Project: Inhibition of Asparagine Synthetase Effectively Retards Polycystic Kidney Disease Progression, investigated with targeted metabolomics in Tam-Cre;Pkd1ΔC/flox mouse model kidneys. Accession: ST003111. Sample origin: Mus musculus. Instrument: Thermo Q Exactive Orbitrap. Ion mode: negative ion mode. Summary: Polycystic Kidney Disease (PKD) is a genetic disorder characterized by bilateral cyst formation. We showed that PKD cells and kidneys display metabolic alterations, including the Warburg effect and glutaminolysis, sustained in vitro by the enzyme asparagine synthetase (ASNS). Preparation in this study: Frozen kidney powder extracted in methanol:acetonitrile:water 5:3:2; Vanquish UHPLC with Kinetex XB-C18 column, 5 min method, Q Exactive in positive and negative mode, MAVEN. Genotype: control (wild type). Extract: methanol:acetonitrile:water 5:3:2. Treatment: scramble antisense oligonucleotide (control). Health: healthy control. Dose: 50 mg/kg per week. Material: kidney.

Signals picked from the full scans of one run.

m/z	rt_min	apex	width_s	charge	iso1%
82.972	0.62	1.6e5	2	-	-
289.140	0.62	1.6e5	2	-	-
339.087	0.62	1.4e5	2	-	-
426.035	0.62	1.4e5	2	-	-
159.965	0.62	1.2e5	2	-	-
267.109	0.62	1.1e5	1	-	-
274.977	0.62	1.1e5	2	-	-
261.985	0.62	1.0e5	2	-	-
323.078	0.62	6.3e5	2	-	-
447.096	0.62	6.1e5	1	-	-
587.119	0.62	5.2e5	1	-	-
288.066	0.62	4.3e5	2	-	-
796.226	0.62	4.1e5	1	-	-
322.072	0.62	3.8e5	2	-	-
381.542	0.62	3.5e5	1	-	-
711.138	0.62	1.7e5	1	-	-
106.041	0.62	9.8e4	5	-	-
160.062	0.63	4.4e5	4	-	-
345.087	0.63	3.9e5	2	-	-
354.061	0.63	2.8e5	1	-	-
468.129	0.63	2.5e5	2	-	-
217.083	0.63	2.5e5	4	-	-
153.869	0.63	2.4e5	2	-	-
301.104	0.63	2.4e5	2	-	-
363.098	0.63	2.2e5	1	-	-
155.866	0.63	2.1e5	3	-	-
248.114	0.63	1.9e5	2	-	-
260.071	0.63	1.8e5	1	-	-
364.082	0.63	1.7e5	1	-	-
334.083	0.63	1.6e5	2	-	-
210.931	0.63	1.1e5	1	-	-
222.044	0.63	8.4e4	2	-	-
335.079	0.63	6.9e5	2	-	-
328.059	0.63	5.7e5	2	-	-
321.063	0.63	1.5e5	2	-	-
126.905	0.64	3.9e5	1	-	-
217.119	0.64	3.4e5	1	-	-
288.120	0.64	3.1e5	1	-	-
406.002	0.64	1.9e5	1	-	-
258.982	0.64	1.7e5	1	-	-
